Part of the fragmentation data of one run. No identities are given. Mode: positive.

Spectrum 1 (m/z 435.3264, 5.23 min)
95.0860 87
107.0859 100
109.1016 68
119.0859 76
121.1015 94
133.1014 81
135.0805 77
145.1013 67
147.1170 62
159.1170 68
161.1327 61
173.1329 68
187.1482 59
199.1485 68

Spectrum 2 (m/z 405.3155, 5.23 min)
95.0859 40
107.0858 40
109.1014 35
119.0857 40
121.1013 44
133.1012 44
147.1167 40
159.1168 34
161.1324 35
173.1323 37
185.1324 57
187.1480 44
199.1479 35
405.3149 100

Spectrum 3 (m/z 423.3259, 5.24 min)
95.0859 100
107.0858 87
109.1014 100
119.0857 76
121.1013 80
133.1013 75
135.1167 65
145.1012 53
147.1169 72
159.1168 58
161.1325 59
173.1324 61
185.1326 56
187.1482 78

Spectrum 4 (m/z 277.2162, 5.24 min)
67.0549 35
79.0547 46
81.0704 51
83.0860 18
93.0703 100
95.0859 37
107.0858 63
109.1015 19
121.1014 91
133.1011 19
135.1169 93
149.1325 36
235.1119 24
277.2171 24

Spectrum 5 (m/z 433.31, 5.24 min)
95.0860 68
107.0858 67
109.1015 56
119.0858 83
121.1013 58
133.1013 65
159.1167 53
171.1168 68
173.1324 81
185.1324 68
187.1481 62
199.1481 73
387.3044 54
433.3096 100

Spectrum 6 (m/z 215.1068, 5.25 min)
145.1011 9
159.0804 12
159.1167 21
169.1012 16
171.0803 7
172.0882 22
173.0956 8
182.0726 9
187.1117 45
197.0960 35
199.0751 7
200.0831 76
201.0867 7
215.1066 100

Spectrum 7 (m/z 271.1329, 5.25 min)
57.0342 10
159.1170 4
187.1116 15
197.0961 13
200.0833 15
211.1118 39
212.1151 4
215.1066 100
216.1099 10
225.1274 12
227.1066 42
228.1104 5
235.1120 3
253.1225 4

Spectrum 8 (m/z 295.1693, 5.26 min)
195.1170 11
209.0959 4
211.1115 5
223.1116 100
224.1151 11
234.1038 9
235.1115 29
236.1168 5
237.0911 7
252.1145 11
253.1217 9
262.1348 5
277.1586 21
295.1693 14

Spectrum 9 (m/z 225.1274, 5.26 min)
169.1012 8
181.1008 10
182.1090 13
183.1164 6
195.0805 19
196.0880 8
196.1199 7
197.0961 16
197.1326 14
207.1168 16
209.0922 5
210.1039 88
211.1075 12
225.1275 100

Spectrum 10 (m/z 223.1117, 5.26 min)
153.0699 2
165.0696 7
167.0853 3
179.0856 3
180.0931 9
181.0983 2
190.0774 3
195.0803 4
195.1167 30
196.1200 4
205.1012 5
208.0880 16
209.0916 2
223.1115 100

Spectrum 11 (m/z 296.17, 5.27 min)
195.1169 12
196.1202 4
223.1116 100
224.1151 36
234.1038 9
235.1114 32
236.1151 11
237.0911 8
252.1140 11
253.1207 11
262.1350 4
277.1585 18
278.1618 9
296.1725 6

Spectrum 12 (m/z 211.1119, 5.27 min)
155.0854 2
167.0854 1
168.0933 3
169.1014 1
178.0777 1
181.0647 7
182.0689 1
183.0813 1
183.1167 4
193.1010 4
195.0802 2
196.0882 24
197.0926 3
211.1117 100

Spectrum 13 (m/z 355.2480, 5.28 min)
67.0549 66
69.0706 38
81.0704 100
93.0704 53
95.0860 64
107.0859 41
109.1015 52
119.0856 29
121.1014 67
123.1171 32
135.1171 27
137.0961 49
139.1119 56
277.2160 30

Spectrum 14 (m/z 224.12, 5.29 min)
165.0698 31
166.0732 9
167.0858 11
179.0858 12
180.0933 39
181.0973 14
190.0777 9
195.0805 13
195.1169 100
196.1202 39
205.1013 18
208.0882 63
209.0916 22
210.1046 9

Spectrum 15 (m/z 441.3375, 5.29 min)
81.0704 66
85.0653 74
95.0860 100
107.0858 91
109.1014 72
119.0857 57
121.1014 96
133.1013 75
135.1169 65
145.1013 52
147.1168 76
161.1325 58
175.1481 53
187.1480 58

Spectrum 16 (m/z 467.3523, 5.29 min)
69.0705 52
83.0861 52
95.0860 63
97.1015 77
107.0859 67
119.0857 65
121.1014 70
133.1013 72
135.1167 52
147.1168 85
161.1325 48
173.1324 52
175.1482 100
189.1635 66

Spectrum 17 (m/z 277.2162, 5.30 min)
55.0549 14
67.0549 29
69.0704 19
79.0548 59
81.0704 35
93.0703 100
95.0859 29
107.0858 65
109.1015 14
119.0857 12
121.1014 68
133.1012 13
135.1168 67
149.1325 22

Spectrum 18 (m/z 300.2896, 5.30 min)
56.0502 1
57.0706 16
58.0658 39
69.0705 1
71.0862 12
81.0705 2
85.1017 7
95.0860 1
104.0710 64
105.0744 1
147.0804 1
149.0963 2
282.2792 3
300.2895 100

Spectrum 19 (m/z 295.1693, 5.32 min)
64.0164 13
195.1167 10
197.0966 8
211.1114 17
223.1116 100
224.1152 13
225.0910 16
234.1034 10
235.1116 33
252.1143 13
253.1216 12
262.1349 9
277.1584 24
295.1697 23

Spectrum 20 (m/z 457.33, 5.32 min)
64.0298 53
69.0706 49
81.0704 70
95.0859 95
99.0445 73
107.0859 89
109.1015 84
119.0857 81
121.1014 100
123.1170 76
133.1012 89
135.1167 73
147.1168 68
161.1325 61

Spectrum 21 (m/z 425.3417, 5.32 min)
81.0704 54
95.0859 100
107.0859 65
109.1014 77
119.0856 49
121.1013 86
133.1013 73
135.1169 62
145.1013 45
147.1167 76
161.1324 79
175.1480 47
187.1479 54
189.1638 45

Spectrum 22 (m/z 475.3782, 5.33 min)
81.0704 36
95.0859 97
107.0858 41
109.1015 84
121.1014 55
123.1170 100
133.1013 41
135.0805 43
135.1168 59
147.1168 37
149.0961 34
149.1324 35
199.1481 32
217.1587 75

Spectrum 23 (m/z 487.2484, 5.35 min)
298.1349 12
326.1296 16
341.1532 23
343.1324 14
354.1247 32
355.1315 15
358.1564 16
369.1484 100
370.1533 25
371.1266 12
386.1502 14
388.1663 18
401.1745 74
402.1788 15

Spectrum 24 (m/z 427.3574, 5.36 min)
81.0704 46
95.0859 77
107.0858 61
109.1014 55
121.1014 76
123.1170 28
133.1012 29
135.1169 40
147.1168 28
149.1326 30
175.1481 29
177.1637 100
189.1639 32
203.1794 34

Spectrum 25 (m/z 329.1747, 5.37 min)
64.0203 8
241.1587 10
245.1171 100
246.1202 9
251.1431 17
265.1585 24
269.1533 39
271.1328 36
283.1689 30
286.1558 8
293.1538 11
311.1640 25
314.1511 34
329.1749 14

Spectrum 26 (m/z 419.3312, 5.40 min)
95.0859 54
107.0859 47
109.1015 47
119.0857 51
121.1013 56
133.1013 58
147.1169 40
159.1168 45
161.1325 43
173.1324 52
175.1481 61
199.1481 47
201.1638 39
419.3307 100

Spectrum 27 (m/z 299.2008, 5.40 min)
64.0554 41
69.0705 31
107.0858 33
109.1015 33
123.1170 40
135.0805 48
135.1169 68
163.0755 33
211.1118 51
211.1475 48
213.0911 100
229.1224 29
253.1952 31
299.1994 62

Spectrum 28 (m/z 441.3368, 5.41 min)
81.0704 37
93.0704 39
95.0860 50
107.0858 41
109.1015 34
119.0858 32
121.1014 100
133.1013 59
145.1012 36
147.1168 38
159.1168 45
173.1325 51
187.1482 33
199.1482 33

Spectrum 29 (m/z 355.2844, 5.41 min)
55.0550 65
57.0342 31
67.0549 61
69.0705 100
79.0548 18
81.0704 96
83.0861 71
93.0704 27
95.0860 89
97.1016 41
107.0859 22
109.1015 44
121.1014 29
123.1171 16

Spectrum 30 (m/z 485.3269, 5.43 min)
81.0703 27
95.0859 38
107.0859 34
109.1015 27
119.0857 31
121.1014 38
133.1012 33
135.1169 28
149.1324 100
173.1323 31
175.1481 27
191.1428 41
421.3091 27
467.3158 43

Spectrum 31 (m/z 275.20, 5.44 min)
67.0548 25
81.0703 34
91.0546 47
93.0703 32
95.0859 34
105.0702 73
107.0858 28
119.0857 76
133.1012 86
145.1012 31
147.1167 80
159.1169 30
161.1324 28
275.2003 100

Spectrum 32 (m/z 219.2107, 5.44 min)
67.0548 35
69.0705 32
79.0547 32
81.0704 71
93.0702 72
95.0859 66
107.0858 76
109.1014 40
121.1013 100
123.1168 25
135.1168 100
149.1324 75
163.1480 46
219.2103 62

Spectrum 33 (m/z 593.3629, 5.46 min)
63.9850 13
185.0953 9
195.1168 8
199.1114 11
209.0958 16
211.1115 100
212.1155 10
223.1114 22
225.1272 9
235.1479 8
237.1273 18
261.1635 10
265.1585 7
279.1736 17

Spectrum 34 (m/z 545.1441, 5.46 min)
427.0802 27
429.0984 23
441.0983 15
444.0825 12
445.0909 31
455.0762 11
456.0833 18
459.1068 100
460.1111 23
470.0992 20
471.1069 44
487.1019 61
488.1045 11
545.1435 10

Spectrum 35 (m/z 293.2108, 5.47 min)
64.0315 32
67.0549 34
69.0705 29
81.0704 69
93.0703 38
95.0859 35
105.0702 29
107.0858 34
119.0856 30
121.1013 25
131.0855 24
133.1010 33
219.1744 100
293.2109 27

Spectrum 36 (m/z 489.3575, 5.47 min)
69.0705 52
81.0704 27
93.0703 21
95.0859 34
99.0444 100
107.0859 36
109.1014 32
119.0857 30
121.1013 31
133.1012 33
135.1165 23
147.1168 25
175.1486 22
189.1638 20

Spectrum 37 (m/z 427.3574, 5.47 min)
81.0704 48
95.0860 100
107.0859 37
109.1015 68
121.1014 45
123.1171 39
133.1013 28
135.1170 41
147.1169 28
149.1325 31
161.1324 25
163.1482 27
173.1328 29
187.1479 25

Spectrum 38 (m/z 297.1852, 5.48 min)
81.0704 16
95.0859 22
99.0807 20
109.1015 18
197.0957 14
199.1115 20
209.0958 16
211.1116 100
212.1145 14
213.1268 25
225.1266 18
237.1265 18
279.1734 30
297.1843 25

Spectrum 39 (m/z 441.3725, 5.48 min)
81.0703 67
95.0858 100
107.0858 72
109.1014 82
121.1013 78
123.1169 100
133.1011 64
135.1168 95
147.1168 56
149.1325 52
161.1322 55
173.1324 55
187.1481 53
227.1790 53

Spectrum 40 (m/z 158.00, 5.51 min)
55.9351 9
74.9381 15
76.9335 10
78.9976 18
92.9485 6
97.0080 31
102.0917 6
106.9923 96
115.9643 47
117.9597 32
125.0027 100
128.9509 11
133.9747 8
135.9700 6

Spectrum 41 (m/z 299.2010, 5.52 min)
147.0806 14
173.0961 53
185.0962 15
187.1117 47
197.0962 14
199.1117 33
201.1273 22
211.1117 61
213.1273 100
215.1432 12
225.1274 24
239.1431 12
281.1899 28
299.2001 14

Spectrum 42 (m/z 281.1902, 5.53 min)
83.0861 18
95.0859 42
109.1015 40
147.0805 17
173.0961 44
185.0960 19
187.1118 33
197.0963 29
199.1116 21
211.1118 100
225.1273 61
239.1428 32
252.1508 20
281.1900 68

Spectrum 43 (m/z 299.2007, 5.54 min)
83.0861 14
147.0804 15
173.0961 53
185.0961 17
187.1118 46
197.0962 14
199.1117 35
201.1276 19
211.1118 53
212.1153 19
213.1274 100
214.1308 33
225.1273 22
281.1900 21

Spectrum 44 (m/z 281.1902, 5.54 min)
95.0860 38
109.1015 45
173.0962 50
185.0961 21
187.1118 38
197.0962 33
199.1118 22
211.1118 100
212.1154 30
225.1274 67
226.1314 20
239.1429 32
252.1507 19
281.1899 61

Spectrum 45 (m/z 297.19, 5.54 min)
64.0259 7
99.0808 11
195.0805 8
197.0966 10
199.1123 8
210.1037 6
211.1118 100
212.1154 15
213.1275 8
225.1271 5
237.1273 7
241.1228 5
279.1746 19
283.1690 6

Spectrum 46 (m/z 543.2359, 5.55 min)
217.0468 2
231.0624 2
233.0937 42
234.0979 5
247.1099 4
275.1041 13
276.1089 2
290.1641 2
318.1590 100
319.1633 18
513.2233 12
514.2255 2
525.2209 1
543.2309 2

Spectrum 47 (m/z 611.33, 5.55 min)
211.1118 6
246.0913 5
303.0901 6
309.0994 7
496.2117 12
511.2338 7
512.2422 5
527.2666 81
528.2701 13
529.2786 6
545.2775 100
546.2806 18
547.2926 31
548.2953 6

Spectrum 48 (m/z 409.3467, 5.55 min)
81.0704 66
95.0860 100
107.0859 88
109.1015 74
119.0858 62
121.1015 86
133.1013 69
135.1170 86
161.1325 85
175.1483 64
187.1483 92
189.1639 69
201.1638 69
409.3477 78

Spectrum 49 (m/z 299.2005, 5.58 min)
64.0239 28
147.0805 21
173.0959 49
185.0958 26
187.1115 45
197.0957 15
199.1113 31
201.1274 19
211.1116 59
213.0914 65
213.1271 100
225.1275 27
281.1900 25
299.2002 15

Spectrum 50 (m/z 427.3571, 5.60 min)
81.0703 54
95.0859 100
107.0858 57
109.1014 64
121.1013 60
123.1169 68
135.1167 53
147.1167 43
161.1325 49
173.1324 43
175.1482 47
189.1637 49
213.1634 42
243.2104 44

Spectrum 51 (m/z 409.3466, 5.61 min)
85.0652 70
95.0858 100
107.0857 60
109.1014 81
121.1013 87
133.1011 51
135.1168 61
147.1167 55
161.1322 66
175.1478 49
187.1479 57
189.1635 52
203.1793 68
217.1947 52

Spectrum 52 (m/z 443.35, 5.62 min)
81.0704 62
95.0860 100
107.0859 69
109.1016 85
119.0859 50
121.1014 77
123.1171 48
133.1014 51
135.1169 57
147.1169 48
161.1329 52
175.1486 55
187.1485 44
189.1642 44

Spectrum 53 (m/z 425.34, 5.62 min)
81.0705 53
95.0861 100
105.0702 33
107.0859 58
109.1016 82
119.0859 38
121.1015 71
123.1171 43
133.1014 50
135.1170 46
147.1170 43
161.1327 45
175.1487 45
189.1643 41

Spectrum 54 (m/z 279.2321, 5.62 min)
67.0549 77
69.0705 11
81.0704 100
93.0704 8
95.0860 82
107.0859 8
109.1015 37
123.1171 16
195.1172 8
211.1119 16
221.1323 8
223.1117 21
237.1272 11
261.1637 11

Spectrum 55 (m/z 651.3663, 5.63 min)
319.1667 3
320.1748 100
321.1452 7
321.1790 14
326.1850 3
336.1700 5
338.1846 3
353.1726 56
354.1800 84
355.1871 33
356.1915 2
386.1701 47
387.1724 4
651.3637 8

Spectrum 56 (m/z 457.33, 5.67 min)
81.0704 49
95.0860 100
107.0860 48
109.1015 88
119.0858 35
121.1015 75
123.1171 36
133.1012 36
135.1169 45
137.1327 40
147.1169 39
149.1327 30
177.1638 54
187.1481 41

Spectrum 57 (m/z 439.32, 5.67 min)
81.0704 51
95.0860 100
107.0859 60
109.1015 70
119.0858 34
121.1015 68
123.1170 33
133.1014 45
135.1170 44
147.1170 45
161.1326 46
175.1483 42
189.1638 47
203.1796 38

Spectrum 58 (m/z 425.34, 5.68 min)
81.0704 57
95.0860 100
107.0859 74
109.1015 77
119.0858 56
121.1015 72
133.1013 59
135.1170 51
147.1168 51
161.1328 39
175.1483 54
187.1482 55
189.1640 56
201.1644 38

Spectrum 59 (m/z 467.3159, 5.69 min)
81.0704 58
95.0860 90
105.0703 62
107.0860 75
109.1015 100
119.0858 65
121.1015 77
133.1013 100
145.1012 59
147.1170 72
159.1169 59
173.1327 63
175.1482 77
199.1482 60

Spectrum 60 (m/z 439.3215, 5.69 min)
81.0704 50
95.0860 100
107.0858 49
109.1015 54
119.0857 27
121.1014 56
123.1171 30
133.1015 34
135.1171 36
137.1325 32
147.1170 32
161.1326 39
175.1481 29
189.1639 31

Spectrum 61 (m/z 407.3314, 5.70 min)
81.0705 44
95.0860 61
107.0859 54
109.1016 46
119.0858 37
121.1015 50
131.0857 74
133.1014 49
145.1013 41
161.1326 34
187.1483 100
189.1638 67
201.1639 76
407.3311 34

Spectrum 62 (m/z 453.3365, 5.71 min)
81.0705 47
95.0861 100
107.0859 63
109.1015 53
119.0858 40
121.1016 67
123.1171 35
133.1014 48
135.1172 36
137.1327 44
147.1170 34
187.1482 79
189.1639 42
201.1637 72

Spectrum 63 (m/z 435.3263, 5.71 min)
95.0861 69
105.0703 48
107.0860 66
109.1016 55
119.0859 64
121.1016 74
133.1014 80
145.1014 66
147.1169 51
159.1170 65
161.1326 42
173.1327 54
187.1483 100
201.1638 45

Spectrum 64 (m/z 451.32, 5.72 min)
95.0860 41
107.0859 41
119.0858 44
133.1012 47
135.0806 100
149.0961 35
159.1168 35
175.1118 35
175.1482 50
187.1481 48
189.1639 36
201.1637 46
203.1434 44
405.3156 35

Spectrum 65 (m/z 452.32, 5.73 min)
81.0704 61
95.0860 100
107.0859 47
109.1015 60
119.0858 37
121.1014 43
123.1171 43
133.1013 40
135.0806 57
137.1326 70
159.1169 33
175.1482 32
187.1483 42
201.1639 35

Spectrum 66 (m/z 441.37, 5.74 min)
81.0704 61
95.0859 100
107.0860 39
109.1015 51
119.0857 44
121.1013 46
123.1170 37
133.1013 53
135.1168 48
137.1326 53
147.1170 49
161.1324 41
187.1481 76
191.1794 49

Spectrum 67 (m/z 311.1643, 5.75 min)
57.0706 2
98.0967 2
169.1013 14
197.0961 31
198.0990 2
209.0963 9
223.1117 5
225.0910 100
226.0943 9
227.1068 2
239.1066 3
275.1429 2
293.1548 2
311.1646 2

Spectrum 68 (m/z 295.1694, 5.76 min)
81.0705 4
195.1169 11
223.1117 100
224.1151 11
234.1039 9
235.1116 30
236.1158 4
237.0912 6
237.1270 4
252.1142 12
253.1217 9
262.1347 4
277.1585 21
295.1692 14

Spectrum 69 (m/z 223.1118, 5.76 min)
153.0698 2
155.9745 2
165.0697 7
167.0855 3
179.0855 3
180.0933 10
190.0776 2
195.0805 3
195.1169 30
196.1202 3
205.1012 5
208.0882 17
209.0916 2
223.1116 100

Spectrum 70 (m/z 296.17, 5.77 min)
195.1168 12
208.0882 4
223.1116 100
224.1151 34
234.1037 9
235.1113 31
236.1153 11
237.0909 7
252.1140 10
253.1206 10
262.1351 4
277.1586 20
278.1620 8
296.1726 5

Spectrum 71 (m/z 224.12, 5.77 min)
153.0699 8
165.0697 31
166.0732 8
167.0856 11
179.0854 13
180.0933 40
181.0971 13
190.0776 10
195.0806 11
195.1169 100
196.1202 38
205.1012 17
208.0882 59
209.0915 22

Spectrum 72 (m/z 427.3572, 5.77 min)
81.0704 70
95.0859 100
105.0702 36
107.0857 52
109.1013 59
119.0857 38
121.1014 52
135.1168 46
145.1012 47
147.1167 38
161.1325 38
189.1634 41
191.1793 64
201.1639 64

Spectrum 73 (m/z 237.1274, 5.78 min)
95.0495 9
167.0855 12
169.0646 11
169.1011 14
179.0853 12
181.1013 8
194.1090 9
195.1165 11
204.0931 8
209.0965 9
209.1324 15
219.1168 40
222.1039 25
237.1273 100

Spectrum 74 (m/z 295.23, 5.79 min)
64.0649 5
195.1170 12
208.0887 3
223.1118 100
224.1150 12
234.1041 10
235.1117 29
236.1162 5
237.0909 6
237.1265 4
252.1142 12
253.1217 10
262.1347 4
277.1586 22

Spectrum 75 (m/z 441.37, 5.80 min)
81.0704 64
95.0859 100
107.0858 42
109.1015 65
119.0858 38
121.1013 63
123.1170 38
133.1013 45
135.1169 46
137.1326 54
147.1169 46
159.1167 33
161.1325 36
187.1481 44

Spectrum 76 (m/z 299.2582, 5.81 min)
55.0550 42
57.0707 24
67.0549 31
69.0706 100
81.0705 62
83.0861 84
93.0704 24
95.0860 60
97.1017 80
109.1016 42
121.1015 36
123.1171 23
133.1015 25
135.1170 24

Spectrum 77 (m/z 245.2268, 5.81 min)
81.0705 59
93.0705 39
95.0861 62
105.0703 43
107.0860 41
119.0859 56
121.1016 64
133.1014 81
135.1171 42
147.1171 66
161.1327 69
163.1483 37
175.1484 46
245.2266 100

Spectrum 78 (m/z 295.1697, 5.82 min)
67.0548 30
71.0861 34
79.0548 19
81.0704 27
93.0703 32
95.0859 23
107.0859 22
109.1013 16
121.1013 16
135.1169 17
179.1429 25
223.1116 100
235.1117 28
277.1590 21

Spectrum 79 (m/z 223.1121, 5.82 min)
67.0547 3
81.0704 5
95.0859 6
96.0894 3
155.9751 3
165.0695 8
180.0932 9
190.0775 3
195.0809 3
195.1168 30
196.1199 3
205.1011 5
208.0883 16
223.1116 100

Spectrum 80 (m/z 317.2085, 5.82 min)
75.0026 4
104.1257 4
156.9116 4
167.2010 5
317.2086 100

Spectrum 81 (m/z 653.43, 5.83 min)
143.0000 31
145.0156 47
155.0359 32
158.9948 82
169.0154 42
169.0519 32
170.9948 34
173.0105 100
174.9896 39
177.0055 31
185.0104 46
187.0259 38
189.0053 78
203.0209 33

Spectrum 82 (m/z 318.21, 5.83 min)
69.0703 9
73.9626 11
83.0860 14
188.1777 11
265.0917 11
279.0948 10
318.2083 100

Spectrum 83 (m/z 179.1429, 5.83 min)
67.0548 66
79.0547 37
81.0703 100
83.0495 21
91.0546 28
93.0702 32
95.0858 83
97.0651 23
105.0701 22
109.1014 20
119.0856 40
133.1011 26
161.1323 49
179.1428 77

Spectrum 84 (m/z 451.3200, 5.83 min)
95.0862 74
107.0860 77
119.0859 88
121.1016 92
133.1015 86
135.0807 97
147.1171 71
161.1328 82
173.1329 89
175.1486 97
185.1328 71
187.1485 100
201.1641 79
405.3164 78

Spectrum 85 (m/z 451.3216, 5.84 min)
95.0860 84
107.0859 78
119.0858 92
121.1014 88
133.1013 91
135.0806 85
135.1168 71
145.1012 67
147.1169 71
161.1324 73
173.1325 82
175.1483 100
187.1482 78
201.1639 81

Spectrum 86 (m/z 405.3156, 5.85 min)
95.0860 55
107.0859 49
109.1016 53
119.0859 52
121.1014 65
133.1013 59
145.1014 47
147.1170 55
159.1169 48
161.1326 78
173.1327 57
187.1483 69
201.1640 45
405.3149 100

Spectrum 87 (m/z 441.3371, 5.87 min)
81.0705 59
95.0860 82
107.0858 51
109.1015 59
119.0857 50
121.1015 63
133.1012 52
135.1170 61
145.1014 49
147.1169 62
159.1169 74
161.1326 100
175.1481 53
189.1639 76

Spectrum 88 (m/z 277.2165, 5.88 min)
55.0550 20
67.0550 28
69.0706 23
79.0549 44
81.0705 45
93.0704 100
95.0861 35
105.0703 20
107.0860 54
119.0859 20
121.1015 42
135.1170 43
149.1328 22
235.1695 28

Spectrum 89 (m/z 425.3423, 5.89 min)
85.0653 77
95.0860 100
107.0859 68
109.1015 86
119.0858 60
121.1015 84
133.1012 74
135.1170 63
147.1169 74
159.1168 62
161.1326 82
173.1325 59
187.1483 89
201.1638 88

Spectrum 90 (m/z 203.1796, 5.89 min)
81.0704 19
84.9602 9
95.0860 38
105.0703 22
107.0859 21
109.1015 29
119.0857 23
121.1014 18
123.1171 10
133.1013 29
147.1169 51
161.1326 19
175.1482 12
203.1796 100

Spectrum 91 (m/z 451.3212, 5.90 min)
81.0704 82
95.0860 99
107.0859 98
109.1015 78
119.0858 94
121.1015 93
133.1012 100
135.0805 90
159.1172 80
161.1326 96
173.1323 83
175.1483 91
187.1484 93
201.1636 92

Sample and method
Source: Euphorbiaceae
Mass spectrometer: Q-Exactive Plus
Preparation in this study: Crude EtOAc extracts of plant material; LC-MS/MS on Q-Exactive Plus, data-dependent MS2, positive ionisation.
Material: plant crude extract
Extract: ethyl acetate
Setting: New Caledonia
Method: Q-Exactive Plus, ddMS2, positive mode
Project: New Caledonian Euphorbiaceae part2
Repository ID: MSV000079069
